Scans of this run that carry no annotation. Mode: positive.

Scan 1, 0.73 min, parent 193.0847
106.028|100.0
118.969|50.0
122.060|63.6
123.011|45.5
125.002|33.3
128.049|47.0
129.050|22.7
132.048|48.5
146.055|59.1
150.088|62.1
152.062|66.6
161.069|62.1
161.159|59.1
174.043|19.7
175.071|84.8
179.024|74.2
179.990|43.9
181.949|77.3
189.021|40.9

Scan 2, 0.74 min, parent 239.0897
83.085|5.7
89.060|7.0
101.060|7.9
124.978|12.0
133.089|5.9
144.028|6.6
169.022|4.8
172.990|5.9
177.055|4.5
187.937|6.3
188.919|10.9
192.063|7.5
198.126|5.2
203.119|7.5
204.948|7.0
218.053|9.3
220.101|7.9
239.088|100.0

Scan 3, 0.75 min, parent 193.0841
107.048|16.1
112.083|22.4
122.106|15.1
124.956|22.9
131.086|23.4
132.087|13.5
134.061|12.5
135.048|25.0
146.062|100.0
147.057|16.1
153.013|19.3
169.944|19.8
170.068|21.9

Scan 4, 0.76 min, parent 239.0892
81.072|9.6
133.093|11.7
136.000|17.0
136.052|9.6
154.047|13.3
185.064|5.6
186.937|10.8
192.081|9.3
209.954|10.8
232.928|4.9
233.013|10.2
239.088|100.0

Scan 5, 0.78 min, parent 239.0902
85.031|9.7
89.060|13.0
124.976|11.7
133.090|11.7
152.091|12.5
170.933|4.9
171.011|11.3
192.101|14.6
198.044|13.4
214.934|10.5
233.940|12.5
239.088|100.0

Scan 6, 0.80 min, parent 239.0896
84.082|6.5
97.090|11.3
107.049|9.7
109.031|6.5
161.914|8.9
176.017|8.1
179.112|7.3
188.921|6.8
200.938|3.1
203.938|7.9
204.015|5.8
216.920|6.8
221.113|12.8
223.052|8.4
239.089|100.0

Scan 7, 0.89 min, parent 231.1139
86.097|34.4
118.944|13.3
119.973|18.9
120.941|14.1
130.068|39.3
141.072|11.1
154.068|17.0
156.203|8.9
157.089|12.2
158.033|4.8
158.099|100.0
159.096|9.3
163.966|9.6
168.079|19.6
169.081|13.3
169.996|5.2
171.119|11.5
181.954|16.3
183.975|13.3
184.169|13.0
188.069|12.6
213.917|15.9
214.090|33.0
220.034|14.4
228.101|10.0
231.111|61.5

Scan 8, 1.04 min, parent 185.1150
74.952|4.0
79.055|3.2
89.942|6.1
98.972|10.2
102.960|4.4
111.078|6.0
115.969|4.8
116.947|11.1
116.966|6.0
117.982|4.7
118.943|5.3
126.090|6.5
126.959|4.7
132.969|5.2
136.955|3.5
142.958|6.8
145.110|7.4
151.959|6.1
155.038|10.3
160.960|5.0
160.977|10.3
161.946|6.0
173.009|6.6
179.959|2.1
179.984|6.5
180.983|2.7
181.950|4.7
185.116|100.0

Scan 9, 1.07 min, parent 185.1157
91.043|5.5
95.084|3.6
111.081|7.5
117.979|19.3
121.027|4.1
123.043|5.2
128.058|7.1
130.944|4.2
131.970|4.1
132.964|4.2
136.945|7.8
142.970|9.6
144.001|6.8
144.968|3.4
148.972|4.1
157.139|4.7
160.912|5.5
160.964|8.0
161.947|10.4
179.983|4.5
181.007|4.2
181.947|2.6
185.116|100.0

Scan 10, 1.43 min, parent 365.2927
100.077|8.1
109.106|4.6
124.051|5.2
139.050|4.5
150.894|4.6
152.978|4.0
156.138|70.4
182.995|7.8
183.151|100.0
184.154|13.7
199.123|4.0
205.133|4.5
219.096|4.7
262.053|4.7
287.149|4.6
301.193|4.3
301.891|4.6
320.192|4.3
320.849|4.0
336.878|5.5
337.205|8.1
357.232|4.6
363.185|7.2

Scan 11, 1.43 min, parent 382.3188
109.102|4.8
156.140|32.5
183.150|100.0
184.157|11.0
189.045|4.1
199.136|4.1
293.189|6.7

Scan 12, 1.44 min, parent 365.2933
130.074|4.7
156.141|86.1
157.140|4.6
182.098|4.8
183.150|100.0
184.154|15.2
185.117|6.7
205.202|4.1
241.041|4.6
276.146|4.5
339.222|4.4

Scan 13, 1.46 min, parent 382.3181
123.117|4.0
156.139|34.4
176.075|5.4
182.112|4.1
183.150|100.0
184.154|25.0
196.992|4.0
199.131|11.4
200.129|11.7
234.883|5.1
254.107|4.4
255.065|4.6
269.091|4.6
307.126|4.9
331.216|5.1
333.997|4.0
334.157|4.7

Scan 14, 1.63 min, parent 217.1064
86.101|15.1
151.009|7.4
153.092|4.8
166.912|15.9
174.187|11.4
178.090|11.4
217.106|100.0

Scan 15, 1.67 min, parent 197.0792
92.014|4.9
128.949|10.5
134.010|10.0
143.973|3.5
144.977|7.8
145.991|8.6
156.961|5.4
161.085|11.9
172.971|7.3
173.986|11.1
174.975|12.4
193.040|8.4
195.149|11.3
197.079|100.0

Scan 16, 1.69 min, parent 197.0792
122.971|5.1
137.135|10.5
150.041|19.5
150.105|19.1
154.122|13.6
155.067|6.2
169.042|9.7
173.981|18.7
174.980|10.9
190.963|16.7
192.986|8.2
197.079|100.0

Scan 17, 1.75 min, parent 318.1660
89.063|12.9
114.043|9.4
121.069|12.0
124.081|6.0
160.077|9.7
163.026|8.3
163.987|9.1
165.092|8.6
165.971|12.0
167.098|11.1
187.045|6.6
219.062|6.0
235.043|10.3
236.143|5.4
240.075|12.3
242.926|10.6
254.072|6.0
267.059|8.9
283.112|7.7
284.913|6.9
285.885|10.9
290.164|7.4
298.894|10.0
300.019|11.4
307.158|12.0
308.915|10.6
316.158|6.3
318.169|100.0

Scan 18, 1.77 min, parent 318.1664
97.968|8.7
102.069|8.1
112.904|8.7
116.070|13.5
123.080|9.0
127.074|9.4
133.089|9.7
159.091|7.4
184.848|6.8
191.074|12.9
207.065|5.5
226.042|8.4
243.054|9.7
252.085|7.7
260.889|4.2
267.097|10.3
272.184|14.5
275.065|4.2
283.116|12.6
285.897|12.9
294.906|9.0
311.900|7.7
315.039|11.6
318.167|100.0

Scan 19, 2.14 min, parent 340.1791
87.048|1.7
89.063|3.4
107.070|1.7
117.030|1.3
126.137|2.4
133.083|2.1
142.005|1.8
155.096|1.7
163.028|2.4
165.105|1.9
174.068|1.9
175.094|1.7
177.112|3.3
188.068|2.9
210.118|2.0
237.960|1.8
242.946|2.0
261.115|1.7
263.128|2.4
269.859|2.0
281.085|1.5
285.063|3.7
296.034|1.3
313.831|1.3
324.214|1.7
331.217|2.0
334.853|1.8
340.180|100.0

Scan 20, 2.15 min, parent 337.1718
87.043|7.9
89.063|21.9
113.038|6.6
119.002|7.1
133.090|10.7
138.985|6.9
143.119|5.4
144.073|15.9
148.056|6.0
149.060|7.5
153.087|9.0
177.115|5.8
178.093|8.4
181.045|6.2
188.105|7.1
189.046|6.6
207.051|7.5
222.140|6.6
224.121|6.4
233.073|10.1
251.077|11.6
267.069|5.8
267.104|5.1
279.144|6.0
283.160|8.1
294.144|7.9
335.172|9.4
337.172|100.0

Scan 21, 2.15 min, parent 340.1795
80.950|2.1
87.043|1.8
105.076|3.3
106.041|2.8
134.092|3.1
151.039|2.3
165.059|2.3
173.012|2.7
176.073|2.4
222.858|1.4
261.919|3.0
281.772|2.5
296.889|2.3
314.377|2.5
323.142|1.7
338.173|3.1
338.666|2.0
340.179|100.0

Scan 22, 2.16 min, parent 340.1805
89.061|13.5
107.073|2.3
122.061|2.6
133.086|10.6
166.085|2.9
173.079|2.1
176.106|2.7
182.082|1.3
183.119|2.5
188.111|4.2
217.144|2.9
251.054|1.3
278.870|2.6
281.102|3.5
282.013|1.8
282.041|4.0
285.119|2.3
287.145|2.6
290.066|2.6
290.999|1.9
293.069|2.1
295.137|1.5
300.707|1.8
324.980|3.1
337.986|2.5
338.175|6.1
338.670|3.0
340.179|100.0

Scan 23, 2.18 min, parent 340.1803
89.060|2.6
90.064|3.3
109.103|2.9
113.987|2.3
124.080|3.4
133.086|4.3
135.121|3.3
170.035|3.5
183.974|2.3
195.056|3.3
197.093|3.5
207.062|3.6
210.915|4.2
222.149|3.6
246.812|2.8
274.136|2.5
283.034|3.2
300.115|2.5
308.967|3.2
317.199|2.5
321.099|4.0
325.065|2.3
334.963|2.3
338.135|2.1
338.167|7.2
338.206|3.2
338.248|3.1
340.180|100.0

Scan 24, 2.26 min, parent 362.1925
87.042|2.8
89.059|15.1
95.049|3.0
105.042|2.4
133.086|8.5
135.100|2.4
149.095|2.4
163.145|2.4
166.090|6.2
177.059|2.5
178.107|2.7
183.046|2.4
188.103|2.7
192.000|2.4
195.122|2.6
208.041|2.9
211.119|2.7
215.119|2.5
221.140|5.4
225.067|2.5
236.110|2.4
251.086|5.1
263.133|2.4
282.067|2.6
295.105|4.0
339.219|3.4
359.682|3.0
362.193|100.0

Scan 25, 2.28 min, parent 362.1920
80.053|3.0
87.047|2.4
89.061|4.2
90.063|1.8
119.001|1.7
122.066|2.2
130.090|2.3
133.092|3.3
135.090|2.5
147.125|2.4
148.081|2.8
157.031|2.1
166.092|3.7
177.110|2.1
188.096|2.2
197.064|2.3
241.095|2.1
253.073|1.8
263.977|2.1
277.015|1.7
281.800|3.0
338.914|1.9
339.226|1.7
342.272|2.4
359.688|5.3
360.189|7.7
360.680|2.5
362.194|100.0

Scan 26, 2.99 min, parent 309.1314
79.054|14.7
81.071|19.5
102.092|9.4
107.053|10.4
118.095|10.6
121.065|9.1
123.046|13.7
126.137|10.9
129.950|7.1
149.098|7.3
157.064|10.1
165.055|47.3
173.061|8.1
183.142|11.1
192.136|7.6
194.090|7.6
195.117|8.1
199.077|7.8
203.146|9.1
207.140|9.6
273.161|7.6
277.125|8.9
284.164|7.8
290.150|13.4
291.118|9.9
291.193|8.1
307.185|12.9
309.129|100.0

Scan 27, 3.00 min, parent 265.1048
86.099|10.7
105.070|14.0
118.065|10.7
132.099|4.5
149.096|10.3
160.111|14.0
162.091|13.6
185.135|10.3
187.117|14.8
189.158|9.1
218.159|14.0
237.200|14.0
265.106|100.0

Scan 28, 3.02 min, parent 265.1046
86.098|10.8
104.024|8.9
105.044|4.6
115.055|11.3
117.069|8.9
121.060|8.1
123.113|6.2
132.098|11.3
137.057|8.9
142.158|7.8
145.067|13.7
145.097|7.5
177.072|8.3
205.062|11.0
207.100|6.2
214.009|7.0
263.109|9.7
263.183|7.3
265.105|100.0

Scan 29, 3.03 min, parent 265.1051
83.050|4.9
97.065|3.6
128.060|4.2
129.068|7.1
130.066|3.8
134.065|5.3
137.106|6.3
166.093|5.3
168.861|3.1
172.082|5.4
175.113|4.7
190.114|3.8
194.823|8.6
202.900|4.9
204.843|3.5
209.113|2.8
216.141|3.2
219.129|3.9
221.105|6.1
221.152|5.0
229.072|3.8
230.029|4.6
233.113|2.9
246.098|3.3
246.182|4.0
252.795|3.3
263.162|3.9
265.102|100.0

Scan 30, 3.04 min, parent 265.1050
81.070|5.8
123.080|5.6
132.088|6.8
149.096|7.2
153.090|3.5
167.042|8.0
171.110|8.0
172.957|10.9
178.115|4.7
186.111|7.6
239.036|8.9
252.048|7.8
263.212|4.7
265.109|100.0

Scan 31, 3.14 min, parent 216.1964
87.047|10.7
156.176|7.8
174.184|100.0
175.106|6.6
175.186|7.7
183.031|4.6
198.189|18.0
216.199|89.7

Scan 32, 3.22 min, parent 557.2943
103.122|1.9
123.120|3.0
125.075|1.9
125.138|2.2
133.085|2.5
143.084|2.4
160.111|2.5
167.068|1.9
173.132|1.9
175.097|2.8
218.119|1.8
259.169|3.0
301.216|2.0
315.150|2.6
389.261|4.0
403.147|2.0
435.191|2.7
435.219|2.3
461.275|1.9
479.203|2.1
494.239|2.0
495.228|4.4
502.299|2.0
554.278|3.3
555.250|11.7
555.276|13.2
555.344|4.6
557.292|100.0

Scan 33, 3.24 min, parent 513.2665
80.057|2.6
97.097|2.9
99.083|2.4
139.037|2.9
139.075|2.6
141.130|2.5
161.133|2.6
163.116|3.4
176.108|2.6
177.116|2.6
184.091|2.8
195.065|2.7
199.136|3.3
207.005|3.1
216.130|3.1
230.094|2.9
269.174|2.6
273.121|2.7
273.214|3.5
292.227|2.6
335.231|3.4
363.165|4.6
428.286|2.9
447.167|2.7
451.233|4.5
511.170|12.4
511.254|23.2
513.270|100.0

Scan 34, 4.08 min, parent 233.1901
135.043|8.1
143.090|8.9
150.122|8.6
161.099|13.9
170.913|7.2
217.160|36.7
233.188|100.0

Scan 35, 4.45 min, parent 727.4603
89.062|3.6
133.087|5.9
145.102|2.1
347.171|2.5
425.272|4.7
485.283|6.4
545.304|3.6
546.312|2.2
605.322|3.2
665.352|4.7
723.390|2.3
724.398|7.1
725.373|51.3
727.459|100.0

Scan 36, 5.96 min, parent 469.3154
81.072|1.4
89.059|2.5
95.083|0.7
98.984|0.5
109.098|1.6
133.088|1.2
161.118|0.5
162.138|0.5
177.111|0.8
197.136|0.6
213.072|0.5
239.155|0.8
251.082|1.1
267.270|0.6
288.275|0.6
289.287|1.8
290.287|1.1
311.295|1.3
316.695|0.5
351.214|0.6
415.403|0.6
436.062|0.6
466.314|0.5
469.314|100.0

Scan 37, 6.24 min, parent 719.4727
659.471|7.2
717.473|100.0
719.469|99.6

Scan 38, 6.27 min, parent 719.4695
717.476|100.0
719.473|71.6

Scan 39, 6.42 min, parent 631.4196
311.297|2.7
363.163|1.6
414.253|1.8
629.424|39.0
631.419|100.0

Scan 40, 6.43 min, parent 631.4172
568.421|5.6
629.426|75.0
631.419|100.0

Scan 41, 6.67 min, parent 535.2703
181.124|7.8
207.088|3.4
236.126|4.0
311.294|5.8
373.153|3.5
375.162|5.3
376.164|4.9
389.174|5.5
394.207|3.7
403.199|4.3
404.197|6.4
405.206|14.6
406.214|4.9
419.222|18.8
420.223|6.6
432.200|6.2
433.203|7.4
433.231|5.6
434.243|8.4
435.247|8.0
436.254|6.8
447.217|15.2
448.223|4.6
461.235|5.5
506.226|6.6
507.283|9.5
508.279|5.6
535.272|100.0

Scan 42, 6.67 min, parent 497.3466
87.046|1.7
95.087|5.3
98.984|13.2
99.043|2.3
116.997|2.7
121.099|3.3
131.078|4.1
135.125|1.9
139.019|2.1
150.133|2.0
185.193|2.6
187.058|5.3
217.129|2.5
229.209|1.6
231.084|2.9
270.231|1.9
290.290|1.5
307.221|2.0
308.263|1.7
317.314|2.6
326.207|1.4
331.303|2.0
436.337|1.7
493.394|1.4
494.367|2.3
494.412|1.9
495.263|2.2
497.346|100.0

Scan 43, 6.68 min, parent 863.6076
133.103|2.4
252.267|2.9
264.270|36.9
265.270|5.4
266.279|3.4
282.280|2.8
283.265|3.3
311.300|2.7
339.325|4.7
340.336|5.2
520.510|16.2
521.514|6.4
551.306|2.9
625.452|1.7
685.457|2.0
745.489|2.5
844.613|5.4
845.621|3.7
859.643|2.4
860.650|2.0
863.607|100.0

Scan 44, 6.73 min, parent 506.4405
109.090|4.3
116.075|5.7
121.027|4.7
159.140|4.8
177.848|8.5
195.127|5.8
259.943|4.1
283.267|13.3
297.276|5.1
311.295|100.0
312.292|14.8
392.312|4.9
461.393|7.9
504.458|4.6
506.444|14.4

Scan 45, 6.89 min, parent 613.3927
93.069|1.8
107.089|2.0
112.114|1.8
117.069|1.9
151.157|2.1
152.076|2.5
159.080|2.3
165.090|3.0
171.112|2.4
204.197|2.0
233.228|3.0
246.231|1.8
257.107|2.4
275.112|5.6
303.103|2.4
311.292|4.5
372.378|2.2
483.383|2.7
493.364|1.8
497.345|2.8
541.372|32.7
542.379|13.7
543.386|2.1
553.188|2.7
556.372|1.9
610.431|3.2
611.443|3.4
613.392|100.0

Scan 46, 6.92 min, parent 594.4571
311.296|100.0
312.298|23.0
594.462|11.4

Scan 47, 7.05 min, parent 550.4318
311.295|100.0
312.298|18.8
337.251|4.6
439.315|4.1

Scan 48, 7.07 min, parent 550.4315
151.124|4.7
197.131|4.3
243.132|4.6
311.294|100.0
312.296|30.0

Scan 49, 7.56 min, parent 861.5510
83.050|9.8
107.049|10.2
147.081|16.2
149.059|16.1
163.112|100.0
164.115|11.4
203.143|7.3
205.124|12.3
219.175|27.0
267.125|7.0
365.198|7.1
415.174|53.5
416.180|12.3
471.239|67.4
472.243|16.5
527.300|78.4
528.305|32.3
563.230|9.2
581.237|34.5
582.239|13.4
583.363|8.1
619.291|9.7
637.299|34.3
638.306|12.0
675.352|15.4
693.363|12.7
694.362|8.3
731.415|18.0

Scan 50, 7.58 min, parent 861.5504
83.050|4.9
107.051|7.7
147.082|6.6
149.061|16.0
163.112|100.0
164.117|11.0
205.123|10.6
219.175|32.6
267.127|10.7
415.175|43.4
416.180|16.6
429.372|7.8
471.237|65.4
472.239|11.6
527.299|65.7
528.306|23.2
529.307|5.1
563.232|6.8
581.237|25.1
582.240|12.6
619.294|8.1
620.286|5.6
637.302|20.7
638.307|11.5
675.354|13.6
676.351|7.0
693.365|12.3
731.408|10.1

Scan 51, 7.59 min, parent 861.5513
83.049|9.5
147.082|11.7
149.060|15.6
163.112|100.0
205.123|14.6
219.103|8.1
219.174|28.8
220.179|7.4
309.129|6.8
323.183|8.2
365.196|8.4
415.177|41.3
416.177|11.3
429.376|27.3
430.375|9.0
471.239|44.9
472.243|17.8
527.300|58.8
528.308|21.9
581.236|19.1
582.244|10.8
583.372|8.2
619.288|6.9
637.304|23.7
638.305|13.0
693.366|14.1
694.366|9.4
731.411|8.0

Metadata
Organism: Homo sapiens
Acquired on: maXis
Preparation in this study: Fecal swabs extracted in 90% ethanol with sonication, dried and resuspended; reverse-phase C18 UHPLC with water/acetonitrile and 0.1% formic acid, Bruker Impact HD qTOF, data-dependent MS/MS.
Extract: 90% ethanol
Material: feces (swab extract)
Project: AMG 500 09202016
